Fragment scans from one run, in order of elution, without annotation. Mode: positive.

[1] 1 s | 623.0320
168.005: 18%
237.099: 19%
267.946: 22%
274.942: 19%
289.937: 17%
331.949: 22%
373.972: 21%
393.976: 12%
394.959: 19%
413.981: 31%
415.974: 38%
475.989: 35%
477.989: 39%
479.972: 18%
540.003: 73%
541.003: 25%
558.014: 33%
602.013: 14%
623.036: 100%

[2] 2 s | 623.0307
188.010: 24%
248.981: 16%
261.935: 24%
270.980: 16%
276.741: 23%
287.951: 19%
289.946: 16%
351.955: 16%
393.978: 44%
394.980: 15%
413.976: 21%
455.991: 23%
456.277: 22%
457.983: 17%
475.988: 26%
477.986: 32%
540.009: 82%
541.016: 16%
542.025: 19%
558.012: 86%
623.031: 100%

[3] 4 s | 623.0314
100.003: 13%
115.026: 12%
125.992: 16%
289.003: 12%
351.957: 22%
393.970: 21%
415.969: 10%
455.979: 15%
477.989: 28%
496.003: 9%
540.004: 54%
558.023: 13%
623.030: 100%

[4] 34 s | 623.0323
112.052: 20%
136.063: 25%
164.971: 25%
215.072: 22%
226.079: 25%
274.940: 18%
287.953: 17%
322.052: 18%
373.970: 17%
393.966: 30%
411.990: 18%
413.973: 36%
415.972: 53%
464.171: 23%
475.994: 37%
477.988: 81%
478.998: 18%
540.007: 100%
541.015: 20%
541.054: 17%
558.016: 46%
623.033: 76%

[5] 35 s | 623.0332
112.051: 16%
136.061: 15%
186.966: 12%
302.129: 18%
329.953: 11%
331.951: 52%
333.982: 11%
351.965: 22%
369.037: 18%
413.974: 27%
415.973: 23%
457.984: 13%
477.986: 40%
520.004: 16%
540.006: 100%
541.023: 35%
558.012: 49%
588.734: 16%
620.760: 19%
623.034: 83%

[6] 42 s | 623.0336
81.034: 10%
112.052: 11%
136.065: 47%
152.057: 14%
164.961: 13%
166.086: 15%
174.038: 19%
192.078: 15%
216.086: 24%
248.975: 13%
269.994: 18%
276.020: 13%
332.077: 16%
349.965: 12%
393.969: 32%
415.972: 13%
456.057: 13%
456.992: 13%
496.031: 14%
540.009: 60%
558.010: 17%
623.034: 100%

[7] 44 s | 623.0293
112.052: 13%
136.063: 100%
192.074: 25%
216.092: 14%
217.092: 17%
226.021: 18%
331.964: 15%
332.075: 14%
393.973: 19%
413.981: 24%
415.971: 11%
432.003: 16%
455.974: 21%
476.002: 32%
477.983: 35%
518.025: 17%
540.005: 78%
541.006: 25%
558.024: 21%
559.008: 15%
623.033: 86%

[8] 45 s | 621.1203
136.063: 62%
200.996: 28%
210.046: 24%
216.089: 29%
290.096: 28%
291.926: 19%
311.949: 27%
331.948: 25%
332.079: 33%
393.973: 21%
433.980: 31%
476.001: 20%
476.582: 25%
477.987: 70%
492.062: 20%
521.215: 25%
525.153: 24%
540.008: 100%
540.077: 19%
541.000: 26%
542.003: 19%
558.011: 68%

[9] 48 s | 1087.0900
166.087: 22%
167.087: 10%
204.043: 11%
205.058: 8%
290.081: 7%
291.078: 6%
306.061: 11%
308.052: 8%
922.008: 100%
922.175: 8%
923.007: 23%
924.005: 5%

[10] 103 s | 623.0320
125.992: 16%
180.907: 12%
227.960: 11%
246.920: 11%
272.324: 11%
274.928: 12%
285.960: 11%
289.953: 16%
313.016: 12%
377.980: 10%
402.891: 11%
455.995: 25%
475.983: 23%
477.988: 38%
478.983: 11%
540.007: 52%
541.008: 20%
558.020: 34%
572.454: 11%
583.489: 11%
621.508: 11%
623.033: 100%

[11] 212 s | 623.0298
127.055: 25%
136.080: 23%
169.097: 24%
213.100: 23%
244.094: 34%
248.112: 29%
279.173: 33%
290.929: 33%
317.147: 28%
327.134: 28%
331.952: 34%
341.225: 28%
345.140: 100%
353.951: 34%
413.215: 29%
430.224: 44%
455.984: 27%
470.233: 28%
529.210: 23%
540.007: 49%
558.020: 32%
623.032: 93%

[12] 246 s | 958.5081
120.081: 15%
162.096: 19%
175.078: 20%
201.123: 18%
213.092: 16%
245.127: 20%
284.147: 15%
317.186: 16%
351.006: 22%
360.166: 22%
443.249: 100%
444.264: 16%
467.259: 15%
498.256: 25%
516.269: 18%
527.268: 18%
674.393: 16%
735.232: 16%
814.601: 16%
823.433: 18%
841.427: 25%
958.511: 63%

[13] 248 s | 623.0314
91.890: 20%
129.105: 20%
136.075: 20%
140.076: 25%
187.071: 21%
199.185: 28%
210.153: 21%
216.113: 20%
308.122: 33%
308.223: 21%
332.182: 21%
372.964: 23%
375.033: 23%
455.988: 67%
458.013: 21%
476.002: 21%
477.990: 29%
485.310: 25%
540.005: 100%
541.006: 28%
558.014: 23%
623.031: 74%

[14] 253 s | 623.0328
130.013: 17%
187.133: 19%
189.118: 21%
245.121: 18%
248.099: 18%
250.100: 18%
289.951: 35%
296.160: 19%
311.014: 27%
341.129: 27%
364.146: 17%
399.237: 20%
415.969: 23%
457.987: 22%
475.995: 42%
477.990: 34%
479.017: 21%
540.004: 93%
541.007: 23%
558.020: 29%
608.724: 17%
623.028: 100%

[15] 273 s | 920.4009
136.075: 100%
205.106: 27%
329.149: 53%
415.171: 70%
461.033: 36%
491.249: 32%
500.264: 38%
505.220: 41%
533.054: 29%
543.810: 29%
582.241: 40%
618.267: 27%
636.931: 27%
644.100: 32%
682.689: 29%
706.801: 40%
776.872: 29%
781.895: 36%
838.875: 28%
863.388: 34%
869.156: 29%
918.123: 28%

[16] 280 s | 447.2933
101.067: 9%
111.044: 9%
135.034: 9%
140.001: 7%
149.021: 8%
173.090: 8%
179.115: 8%
181.102: 8%
184.986: 8%
202.105: 7%
211.073: 8%
225.076: 5%
245.152: 8%
277.009: 6%
300.983: 10%
304.899: 8%
314.258: 9%
325.152: 6%
362.986: 6%
393.167: 8%
445.417: 6%
447.292: 100%

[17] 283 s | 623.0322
55.066: 20%
99.995: 17%
104.056: 21%
207.138: 19%
249.918: 18%
285.946: 23%
291.933: 19%
331.954: 43%
375.673: 18%
396.944: 20%
412.035: 17%
414.952: 18%
424.520: 20%
431.998: 21%
455.996: 33%
457.982: 24%
475.992: 19%
477.998: 25%
540.011: 100%
541.001: 22%
558.019: 25%
623.027: 91%

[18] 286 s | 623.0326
130.054: 19%
142.947: 20%
196.075: 19%
215.147: 18%
217.964: 18%
227.927: 17%
245.943: 20%
281.076: 17%
290.934: 20%
381.964: 17%
393.970: 29%
432.383: 17%
449.012: 18%
476.000: 25%
477.273: 17%
477.985: 59%
540.008: 65%
541.004: 23%
541.106: 20%
558.013: 33%
602.019: 21%
623.031: 100%

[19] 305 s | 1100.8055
354.955: 6%
425.167: 5%
466.027: 5%
475.749: 6%
480.941: 8%
482.961: 6%
520.875: 5%
538.912: 27%
539.921: 11%
540.914: 86%
541.919: 25%
542.912: 75%
543.916: 23%
544.913: 7%
560.899: 74%
561.899: 17%
562.896: 100%
562.983: 9%
563.900: 34%
564.897: 41%
564.997: 5%
565.891: 9%

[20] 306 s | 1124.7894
337.380: 15%
408.131: 11%
522.309: 17%
540.910: 19%
560.904: 18%
562.890: 21%
563.898: 12%
564.895: 16%
578.871: 15%
582.881: 100%
583.880: 20%
583.904: 13%
584.877: 91%
584.971: 12%
585.882: 27%
586.877: 65%
587.876: 22%
591.951: 12%
602.879: 13%
1098.176: 16%
1121.086: 13%
1124.775: 16%

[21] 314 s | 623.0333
133.087: 23%
184.978: 27%
216.119: 21%
222.887: 26%
270.007: 24%
281.110: 26%
288.932: 29%
292.226: 27%
331.960: 31%
377.957: 22%
381.005: 22%
393.966: 33%
398.224: 25%
411.987: 24%
413.013: 24%
448.140: 27%
455.985: 28%
458.003: 33%
540.004: 100%
540.998: 40%
558.005: 31%
623.032: 86%

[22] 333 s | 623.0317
201.010: 26%
282.288: 35%
290.926: 25%
331.957: 60%
332.962: 29%
350.950: 25%
353.953: 27%
375.026: 35%
393.977: 39%
395.026: 27%
409.055: 28%
413.013: 27%
413.972: 58%
455.990: 48%
475.999: 25%
477.991: 35%
487.041: 24%
522.428: 35%
540.006: 91%
555.681: 25%
621.419: 66%
623.032: 100%

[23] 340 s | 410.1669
105.083: 12%
110.104: 9%
129.100: 12%
136.113: 8%
142.093: 9%
162.012: 8%
193.050: 8%
197.168: 10%
240.262: 9%
263.859: 8%
289.106: 15%
289.151: 13%
313.209: 9%
323.230: 13%
350.035: 11%
376.271: 10%
393.463: 8%
401.660: 8%
402.110: 11%
404.413: 13%
406.467: 10%
410.167: 100%

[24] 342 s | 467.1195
106.082: 10%
160.123: 9%
189.961: 10%
225.157: 8%
243.121: 12%
253.147: 8%
258.910: 11%
263.178: 7%
286.125: 7%
299.100: 11%
301.076: 8%
339.285: 12%
341.096: 5%
389.228: 8%
390.221: 9%
392.376: 8%
409.164: 100%
409.212: 17%
410.161: 18%
410.210: 10%
413.454: 6%
413.745: 11%

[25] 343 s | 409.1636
85.096: 4%
93.071: 4%
105.073: 4%
111.074: 3%
156.104: 4%
159.113: 4%
163.150: 5%
175.149: 3%
184.073: 4%
203.033: 4%
228.144: 3%
245.015: 4%
271.105: 3%
289.103: 11%
290.906: 3%
312.190: 4%
326.943: 3%
341.232: 3%
369.377: 4%
371.163: 3%
392.328: 3%
409.163: 100%

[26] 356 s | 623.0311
60.902: 26%
115.959: 22%
120.003: 21%
125.995: 35%
224.981: 21%
232.918: 23%
236.836: 19%
243.056: 23%
311.004: 25%
331.958: 28%
353.954: 23%
403.043: 21%
455.993: 23%
457.973: 28%
476.004: 43%
477.991: 55%
478.985: 27%
524.010: 20%
540.008: 79%
558.019: 37%
621.417: 33%
623.034: 100%

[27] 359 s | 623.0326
95.086: 22%
189.082: 21%
289.946: 17%
351.963: 21%
393.974: 16%
416.932: 18%
453.191: 22%
454.182: 19%
455.990: 19%
456.974: 19%
472.784: 19%
476.002: 25%
477.995: 63%
492.950: 16%
496.004: 18%
498.988: 16%
501.983: 18%
540.009: 67%
540.996: 17%
558.001: 30%
558.041: 26%
623.033: 100%

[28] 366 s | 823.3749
142.050: 17%
227.130: 15%
277.191: 16%
354.164: 15%
359.187: 10%
406.078: 11%
409.142: 15%
410.162: 11%
412.028: 16%
416.210: 11%
416.933: 10%
437.196: 100%
437.262: 26%
438.199: 38%
439.195: 11%
463.041: 15%
569.021: 11%
658.955: 11%
682.004: 11%
687.033: 13%
704.071: 16%
813.065: 12%

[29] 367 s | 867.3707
114.894: 2%
133.087: 3%
179.994: 2%
207.994: 3%
307.052: 3%
349.983: 3%
362.260: 2%
371.317: 3%
395.789: 2%
437.195: 7%
438.281: 3%
450.521: 2%
453.168: 100%
454.173: 31%
455.170: 13%
456.168: 3%
456.961: 2%
457.178: 3%
471.169: 2%
622.024: 3%
725.370: 2%
848.900: 2%

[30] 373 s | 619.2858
84.044: 43%
86.098: 34%
120.965: 36%
121.108: 41%
123.078: 39%
176.121: 42%
203.184: 35%
259.239: 33%
283.019: 56%
284.030: 41%
290.926: 35%
337.270: 60%
338.285: 47%
358.057: 35%
361.274: 100%
362.264: 41%
375.030: 40%
415.973: 49%
430.410: 44%
477.990: 62%
540.002: 92%
580.166: 34%

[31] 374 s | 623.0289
88.008: 37%
173.017: 34%
188.111: 36%
195.997: 33%
207.035: 35%
283.096: 36%
289.944: 34%
290.014: 40%
320.117: 33%
348.849: 33%
353.969: 38%
361.273: 48%
393.969: 57%
412.988: 34%
413.967: 39%
437.185: 55%
475.999: 37%
477.994: 95%
493.025: 33%
540.008: 87%
540.057: 34%
623.031: 100%

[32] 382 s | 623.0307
219.090: 23%
245.945: 20%
246.985: 19%
268.940: 17%
292.916: 18%
331.958: 18%
339.376: 18%
343.977: 20%
351.117: 23%
354.938: 18%
374.026: 22%
413.974: 19%
456.825: 20%
475.997: 25%
477.008: 18%
477.993: 29%
481.198: 17%
540.005: 50%
558.005: 26%
621.186: 18%
621.417: 25%
623.028: 100%

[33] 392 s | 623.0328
82.956: 31%
98.988: 37%
125.996: 38%
244.141: 33%
245.937: 34%
280.240: 38%
283.018: 82%
283.283: 39%
287.946: 36%
287.952: 33%
335.261: 44%
339.290: 42%
354.930: 34%
365.292: 37%
393.963: 35%
393.969: 50%
475.989: 40%
477.994: 57%
479.128: 35%
515.169: 36%
540.010: 77%
623.029: 100%

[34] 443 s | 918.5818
116.073: 20%
186.080: 20%
231.162: 27%
274.253: 23%
341.304: 67%
342.311: 23%
421.266: 25%
464.312: 23%
481.239: 30%
482.227: 19%
482.326: 100%
483.437: 23%
487.304: 23%
501.136: 24%
526.289: 24%
545.299: 20%
546.339: 20%
548.996: 25%
558.571: 22%
751.061: 27%
772.999: 22%
832.347: 25%

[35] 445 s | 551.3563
125.010: 15%
131.088: 12%
184.076: 100%
210.003: 18%
214.946: 12%
226.971: 12%
228.122: 11%
251.151: 11%
271.151: 12%
318.210: 16%
367.326: 17%
368.300: 12%
379.179: 17%
385.175: 11%
445.254: 14%
461.246: 12%
465.256: 12%
491.371: 10%
503.207: 17%
504.197: 14%
548.376: 14%
551.356: 94%

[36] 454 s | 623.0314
110.102: 29%
139.879: 29%
184.086: 37%
224.061: 28%
264.265: 38%
291.964: 39%
320.103: 27%
356.956: 27%
361.231: 27%
378.243: 29%
384.337: 28%
455.993: 30%
475.986: 38%
487.365: 32%
529.283: 28%
540.006: 100%
558.012: 74%
577.836: 29%
620.367: 50%
621.396: 30%
621.483: 27%
623.034: 41%

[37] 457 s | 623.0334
104.106: 35%
144.076: 46%
197.028: 35%
245.996: 42%
265.269: 36%
277.075: 37%
321.240: 37%
329.955: 37%
331.954: 50%
376.949: 37%
377.000: 37%
393.963: 70%
413.987: 37%
455.983: 47%
476.000: 51%
478.999: 33%
539.522: 35%
540.009: 100%
541.008: 37%
558.023: 49%
620.430: 47%
623.034: 86%

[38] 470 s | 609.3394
83.089: 7%
104.109: 14%
105.112: 5%
155.010: 16%
173.022: 7%
178.156: 6%
184.078: 17%
219.110: 5%
265.268: 6%
280.184: 8%
331.208: 5%
340.718: 6%
371.171: 5%
373.004: 7%
411.374: 5%
426.402: 6%
456.379: 6%
467.379: 5%
587.288: 7%
590.443: 13%
591.134: 5%
609.337: 100%

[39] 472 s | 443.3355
91.061: 17%
115.013: 9%
185.129: 8%
215.139: 7%
242.288: 10%
251.158: 9%
259.082: 9%
284.278: 9%
285.268: 8%
304.157: 10%
311.291: 7%
322.315: 10%
337.212: 8%
340.323: 16%
341.210: 10%
341.324: 9%
368.344: 10%
391.105: 9%
435.655: 7%
440.923: 12%
441.332: 8%
443.335: 100%

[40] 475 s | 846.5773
87.058: 7%
120.088: 10%
142.904: 10%
145.087: 7%
184.074: 100%
185.075: 7%
203.124: 11%
208.003: 7%
217.178: 7%
314.276: 7%
325.295: 7%
340.325: 7%
377.289: 7%
403.270: 7%
479.333: 8%
542.480: 8%
553.612: 7%
594.556: 8%
661.619: 9%
662.621: 10%
725.556: 8%
808.022: 10%

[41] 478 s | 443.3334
81.072: 12%
133.066: 10%
143.071: 11%
144.014: 11%
161.098: 9%
166.093: 16%
214.096: 8%
245.236: 10%
281.230: 9%
316.220: 12%
317.254: 9%
341.327: 8%
363.145: 10%
383.247: 9%
399.237: 9%
415.258: 11%
424.352: 13%
426.993: 13%
440.514: 10%
441.219: 11%
441.357: 8%
443.335: 100%

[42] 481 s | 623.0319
173.140: 36%
204.085: 33%
231.065: 38%
264.263: 69%
265.267: 71%
270.108: 30%
274.151: 48%
287.016: 37%
291.156: 31%
397.297: 36%
427.121: 36%
430.261: 30%
439.405: 91%
461.259: 31%
478.328: 32%
506.226: 30%
540.005: 84%
581.244: 33%
605.604: 31%
619.444: 43%
620.449: 33%
623.034: 100%

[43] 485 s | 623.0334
87.995: 35%
95.092: 38%
98.098: 33%
106.054: 34%
139.855: 31%
168.000: 63%
175.147: 31%
186.962: 31%
204.978: 32%
267.940: 40%
293.212: 33%
339.289: 34%
413.976: 46%
439.420: 55%
475.990: 46%
477.997: 56%
512.426: 34%
540.009: 58%
541.012: 32%
558.017: 40%
606.613: 31%
623.029: 100%

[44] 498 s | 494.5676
120.088: 11%
185.078: 13%
211.252: 15%
226.172: 14%
242.254: 14%
251.047: 26%
252.047: 13%
270.274: 16%
281.156: 13%
291.238: 11%
307.110: 42%
309.110: 12%
363.177: 54%
363.209: 20%
364.169: 15%
365.186: 12%
378.320: 11%
382.278: 14%
422.393: 11%
439.276: 10%
441.216: 26%
494.566: 100%

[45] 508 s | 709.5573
123.846: 7%
137.060: 8%
151.112: 8%
173.163: 8%
176.076: 7%
184.074: 36%
185.075: 16%
235.117: 8%
316.754: 8%
324.231: 7%
353.267: 100%
354.021: 7%
354.266: 48%
379.283: 59%
380.285: 33%
381.797: 7%
397.233: 7%
413.344: 7%
567.495: 7%
688.028: 7%
707.425: 7%
707.572: 7%

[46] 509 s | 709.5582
73.997: 12%
152.079: 11%
156.842: 13%
178.060: 11%
180.990: 12%
184.075: 65%
185.091: 12%
251.154: 11%
261.160: 13%
270.183: 11%
270.317: 16%
341.187: 10%
353.266: 93%
354.269: 26%
367.294: 13%
378.337: 10%
379.284: 100%
379.338: 14%
380.284: 27%
381.255: 13%
381.284: 11%
477.350: 13%

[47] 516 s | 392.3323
93.075: 11%
95.088: 12%
118.073: 15%
119.092: 12%
130.063: 11%
131.072: 11%
133.087: 12%
157.100: 15%
158.094: 13%
159.116: 12%
172.115: 21%
172.147: 15%
173.116: 14%
199.137: 13%
207.124: 15%
211.145: 11%
215.197: 16%
223.144: 16%
235.151: 11%
268.213: 14%
326.292: 11%
392.330: 100%

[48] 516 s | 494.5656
91.059: 9%
121.068: 9%
131.088: 10%
136.066: 7%
140.070: 7%
155.082: 7%
168.141: 9%
184.076: 7%
185.180: 6%
190.128: 7%
241.261: 7%
242.281: 9%
270.284: 10%
332.005: 8%
341.206: 6%
380.298: 7%
381.886: 6%
441.207: 9%
453.284: 7%
491.371: 7%
492.570: 8%
494.564: 100%

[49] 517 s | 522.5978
80.977: 13%
93.071: 12%
119.060: 13%
139.074: 14%
184.075: 14%
190.781: 13%
215.142: 16%
226.175: 19%
270.312: 14%
270.340: 13%
286.051: 11%
345.324: 15%
376.239: 12%
377.270: 11%
383.360: 25%
387.293: 14%
395.374: 11%
400.795: 11%
465.319: 11%
510.502: 12%
517.876: 18%
522.597: 100%

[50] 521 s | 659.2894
120.090: 5%
135.096: 6%
141.168: 5%
171.057: 5%
261.144: 4%
264.265: 5%
337.034: 4%
345.734: 4%
350.266: 4%
365.119: 5%
378.967: 4%
394.166: 5%
398.324: 5%
503.226: 4%
509.335: 5%
600.475: 4%
607.441: 4%
616.761: 5%
637.316: 4%
638.304: 5%
640.318: 6%
659.288: 100%

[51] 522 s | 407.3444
115.068: 6%
125.006: 5%
133.087: 4%
162.831: 5%
163.153: 7%
184.076: 61%
184.988: 6%
185.076: 8%
187.114: 5%
237.087: 5%
240.090: 6%
262.273: 5%
264.270: 32%
265.269: 8%
284.107: 5%
319.211: 8%
356.104: 5%
391.777: 7%
402.141: 5%
405.298: 4%
405.328: 5%
407.342: 100%

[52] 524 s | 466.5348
122.936: 8%
123.119: 13%
125.135: 9%
133.088: 12%
167.107: 12%
170.031: 11%
180.010: 11%
184.076: 11%
202.077: 11%
202.125: 10%
217.134: 8%
242.293: 28%
243.297: 9%
275.990: 8%
282.280: 9%
307.211: 10%
311.287: 8%
342.257: 8%
368.344: 30%
369.352: 8%
380.356: 9%
466.534: 100%

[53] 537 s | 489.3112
111.048: 7%
124.092: 7%
139.073: 7%
157.088: 10%
185.072: 6%
204.105: 6%
242.290: 9%
270.009: 8%
281.166: 7%
307.121: 8%
335.298: 8%
343.224: 6%
344.286: 9%
351.251: 7%
353.303: 8%
363.171: 7%
369.339: 6%
447.243: 6%
487.325: 7%
487.375: 8%
487.553: 6%
489.312: 100%

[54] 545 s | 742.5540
97.104: 15%
103.043: 14%
123.119: 14%
146.983: 32%
164.009: 18%
184.074: 90%
186.077: 14%
263.237: 25%
341.309: 17%
381.292: 15%
558.491: 27%
559.477: 19%
600.507: 27%
601.523: 42%
602.524: 26%
603.536: 100%
604.537: 47%
605.549: 52%
606.555: 15%
682.473: 29%
683.487: 21%
742.558: 27%

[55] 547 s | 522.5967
81.072: 4%
86.105: 5%
133.994: 4%
184.077: 6%
207.811: 5%
211.096: 5%
215.129: 4%
242.290: 4%
264.834: 4%
267.279: 6%
270.326: 4%
295.158: 4%
324.753: 4%
356.963: 4%
399.792: 4%
425.394: 4%
436.040: 5%
451.487: 4%
481.250: 13%
482.251: 6%
520.574: 4%
522.596: 100%

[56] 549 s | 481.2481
79.055: 15%
121.107: 14%
123.119: 17%
171.095: 11%
218.228: 12%
228.236: 11%
231.080: 11%
251.161: 11%
254.289: 12%
257.268: 14%
258.280: 11%
258.961: 12%
275.087: 14%
298.869: 13%
324.370: 10%
332.182: 10%
425.183: 22%
426.179: 10%
437.228: 10%
465.329: 17%
465.520: 10%
481.246: 100%

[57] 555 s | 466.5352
99.117: 7%
123.115: 8%
171.056: 6%
174.025: 6%
175.160: 7%
180.907: 7%
184.076: 8%
209.137: 7%
211.067: 8%
216.029: 7%
225.049: 9%
259.130: 8%
311.294: 15%
347.251: 8%
370.340: 7%
383.215: 7%
393.151: 6%
398.323: 6%
438.310: 8%
440.514: 7%
451.310: 6%
466.536: 100%

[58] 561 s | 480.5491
86.100: 11%
89.059: 14%
113.142: 10%
119.084: 16%
121.101: 14%
142.052: 11%
161.019: 14%
163.918: 12%
165.106: 10%
170.122: 15%
212.236: 11%
254.293: 15%
258.293: 18%
282.314: 13%
284.124: 11%
293.032: 13%
320.295: 10%
332.719: 10%
336.347: 15%
464.526: 16%
477.355: 11%
480.551: 100%

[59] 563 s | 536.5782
107.055: 12%
107.083: 13%
117.094: 12%
131.072: 11%
188.146: 13%
201.806: 15%
235.040: 10%
256.281: 15%
264.280: 21%
266.283: 10%
282.281: 41%
283.284: 13%
284.296: 13%
296.259: 14%
327.266: 10%
396.976: 12%
403.222: 12%
493.546: 12%
494.526: 12%
495.256: 14%
521.582: 14%
536.574: 100%

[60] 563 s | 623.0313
99.041: 24%
117.056: 36%
174.148: 23%
182.053: 28%
182.123: 27%
184.070: 25%
254.280: 22%
264.265: 100%
265.273: 57%
401.372: 23%
413.985: 24%
415.979: 28%
422.156: 23%
456.001: 29%
471.889: 30%
495.544: 23%
540.004: 59%
558.015: 32%
602.584: 23%
610.108: 28%
621.438: 27%
623.029: 40%

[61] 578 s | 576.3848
111.120: 16%
115.098: 16%
124.083: 13%
135.122: 14%
157.126: 17%
166.093: 17%
188.111: 13%
210.121: 16%
217.131: 13%
245.146: 16%
249.193: 16%
270.716: 17%
279.163: 18%
365.224: 13%
377.223: 13%
438.659: 14%
465.283: 13%
516.314: 13%
537.310: 100%
538.313: 15%
574.519: 58%
576.388: 36%

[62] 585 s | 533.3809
95.086: 22%
102.093: 19%
111.086: 27%
119.959: 20%
221.157: 23%
264.266: 53%
264.314: 23%
284.290: 26%
299.305: 35%
361.152: 33%
361.192: 37%
363.176: 36%
417.254: 21%
431.404: 19%
447.404: 20%
485.287: 23%
495.299: 100%
495.416: 27%
496.306: 32%
531.386: 49%
531.564: 21%
533.385: 67%

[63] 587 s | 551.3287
120.012: 17%
121.112: 15%
211.209: 15%
230.932: 20%
246.118: 14%
251.101: 17%
252.277: 17%
260.229: 15%
264.269: 100%
265.272: 20%
268.307: 16%
276.235: 16%
278.251: 15%
282.280: 22%
284.338: 16%
335.142: 14%
421.380: 14%
455.327: 15%
492.553: 23%
509.547: 22%
532.549: 15%
551.329: 48%

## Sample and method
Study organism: Homo sapiens
MS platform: maXis
Preparation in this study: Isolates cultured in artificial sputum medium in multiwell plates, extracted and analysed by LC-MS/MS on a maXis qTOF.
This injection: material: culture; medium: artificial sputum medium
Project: CF Strains ASM Media
